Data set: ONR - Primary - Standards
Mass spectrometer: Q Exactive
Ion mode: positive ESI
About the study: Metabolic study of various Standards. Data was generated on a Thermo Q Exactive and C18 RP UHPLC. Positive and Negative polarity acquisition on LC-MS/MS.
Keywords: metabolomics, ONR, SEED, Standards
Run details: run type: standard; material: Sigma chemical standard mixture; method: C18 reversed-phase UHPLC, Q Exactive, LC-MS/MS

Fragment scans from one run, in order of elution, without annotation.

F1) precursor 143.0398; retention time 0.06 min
60.958 2
60.987 3
78.997 6
84.960 49
97.008 26
102.013 9
102.970 7
120.024 100
120.981 3
143.039 2

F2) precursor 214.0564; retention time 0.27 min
55.935 1
62.982 3
88.076 1
95.061 3
98.984 1
117.988 3
136.931 2
146.069 4
154.942 7
168.051 1
168.077 1
170.914 4
172.915 1
172.953 20
173.912 1
176.974 2
183.912 1
188.925 6
190.925 3
190.964 5
191.793 1
191.923 5
195.930 1
195.968 4
196.078 1
196.929 3
205.003 1
211.987 3
214.056 100

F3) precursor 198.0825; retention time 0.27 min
74.097 5
115.964 6
116.962 7
124.040 4
124.087 20
134.973 6
156.975 16
170.093 21
172.953 5
174.985 100
177.071 4
179.991 33
180.992 4
181.905 3
198.083 90

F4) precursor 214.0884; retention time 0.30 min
134.060 17
136.931 2
141.001 3
149.941 4
152.070 2
154.942 8
172.953 27
188.925 5
190.964 8
190.997 2
195.082 9
195.968 6
196.078 100
197.081 3
214.088 16

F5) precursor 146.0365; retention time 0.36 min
55.935 6
72.937 4
88.969 5
97.008 9
104.009 4
121.966 4
122.019 100
123.022 7
123.965 7
124.015 4
128.951 33

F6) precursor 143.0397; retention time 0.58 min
60.987 2
78.997 7
84.960 35
97.008 27
102.013 9
102.970 7
120.024 100
143.040 2

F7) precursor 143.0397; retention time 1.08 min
60.987 3
78.997 6
84.960 39
97.008 22
102.013 8
102.970 6
120.024 100
120.981 2

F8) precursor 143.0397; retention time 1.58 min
60.987 3
78.997 6
84.960 40
97.008 25
102.013 8
102.970 6
120.024 100
120.981 2

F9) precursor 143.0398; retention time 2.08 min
60.958 3
60.987 3
78.997 6
79.018 3
84.960 25
97.008 23
102.013 7
102.970 4
120.024 100

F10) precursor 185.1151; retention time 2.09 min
84.960 100
102.970 13
125.986 10
143.997 14
150.064 2
162.007 6
185.115 34

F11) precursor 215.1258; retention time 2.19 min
50.058 4
84.960 9
105.061 6
122.970 6
133.927 9
151.938 9
157.026 12
158.929 7
159.992 6
176.939 13
215.126 100

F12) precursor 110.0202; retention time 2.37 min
53.039 4
55.055 5
67.055 10
77.999 7
81.070 4
87.004 100
90.948 6
105.003 5

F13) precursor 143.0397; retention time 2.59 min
60.958 3
60.987 2
78.997 7
79.018 6
84.960 18
97.008 25
102.013 9
102.970 3
120.024 100

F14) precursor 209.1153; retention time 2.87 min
54.054 3
81.923 4
84.960 100
85.963 6
86.956 4
94.968 3
102.971 16
112.102 4
125.986 16
143.997 21
145.001 3
149.060 5
186.965 14
209.115 55

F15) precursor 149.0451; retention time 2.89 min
65.064 12
69.073 10
89.940 26
91.058 20
93.037 16
107.951 26
121.029 31
122.019 17
125.961 54
130.028 14
130.967 67
131.909 14
149.045 100

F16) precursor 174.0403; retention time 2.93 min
99.003 5
122.019 30
126.882 5
132.004 7
132.081 11
150.014 36
150.974 6
151.024 18
168.984 20
169.035 100
170.034 6

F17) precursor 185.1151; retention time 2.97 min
60.958 4
84.960 100
102.971 14
120.980 3
125.987 9
143.997 14
162.008 7
185.115 35

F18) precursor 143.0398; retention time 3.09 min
60.958 6
60.987 3
70.013 3
78.997 7
79.018 20
84.960 14
88.023 7
97.008 29
102.013 9
102.970 2
120.024 100

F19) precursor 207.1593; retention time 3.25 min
84.960 100
102.970 16
120.981 4
125.986 20
143.997 34
149.060 2
162.007 3
184.969 2

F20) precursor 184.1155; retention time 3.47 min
58.034 3
60.958 49
61.011 4
77.006 9
79.021 17
81.070 16
84.960 100
93.037 18
95.016 38
101.950 5
101.984 18
102.971 16
118.968 8
119.995 8
120.966 5
125.986 4
143.997 14
161.100 40
162.008 9

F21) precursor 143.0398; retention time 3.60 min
56.965 2
60.958 7
60.987 3
70.013 7
78.997 7
79.018 29
84.960 11
88.023 11
97.008 24
102.013 9
120.024 100
143.040 3

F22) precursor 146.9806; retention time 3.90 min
64.925 3
64.928 20
64.955 12
80.955 3
97.008 15
102.959 3
105.954 4
105.964 3
122.020 16
123.023 12
123.965 100
124.015 78
142.026 3

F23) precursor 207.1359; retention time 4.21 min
84.960 100
102.970 14
120.981 4
125.986 16
143.997 22
162.008 2

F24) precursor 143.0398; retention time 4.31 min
56.965 3
60.958 9
60.987 3
70.013 7
78.997 6
79.018 29
84.960 10
88.023 12
97.008 23
102.013 8
120.024 100

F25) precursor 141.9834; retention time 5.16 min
56.965 7
58.961 5
59.931 9
60.045 2
60.958 22
70.013 9
72.937 6
74.097 2
75.100 5
78.997 7
79.018 50
88.023 23
90.948 5
97.008 24
102.013 8
113.964 5
118.968 49
120.024 100

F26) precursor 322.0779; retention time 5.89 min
267.000 2
281.051 12
283.030 13
284.031 3
299.062 100
300.062 16

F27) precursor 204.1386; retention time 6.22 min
72.937 6
97.991 2
113.964 100
121.957 3
131.974 36
154.990 10
204.138 55

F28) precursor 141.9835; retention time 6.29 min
56.965 10
58.961 4
59.931 9
60.045 2
60.958 11
70.013 20
72.937 6
75.100 5
79.018 100
88.023 50
90.948 2
97.008 6
100.957 2
113.964 2
118.968 38
120.024 31

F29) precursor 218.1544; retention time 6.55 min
153.938 7
203.129 4
218.154 100

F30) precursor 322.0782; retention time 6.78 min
87.977 2
266.999 3
281.050 11
283.031 17
299.062 100
300.063 18
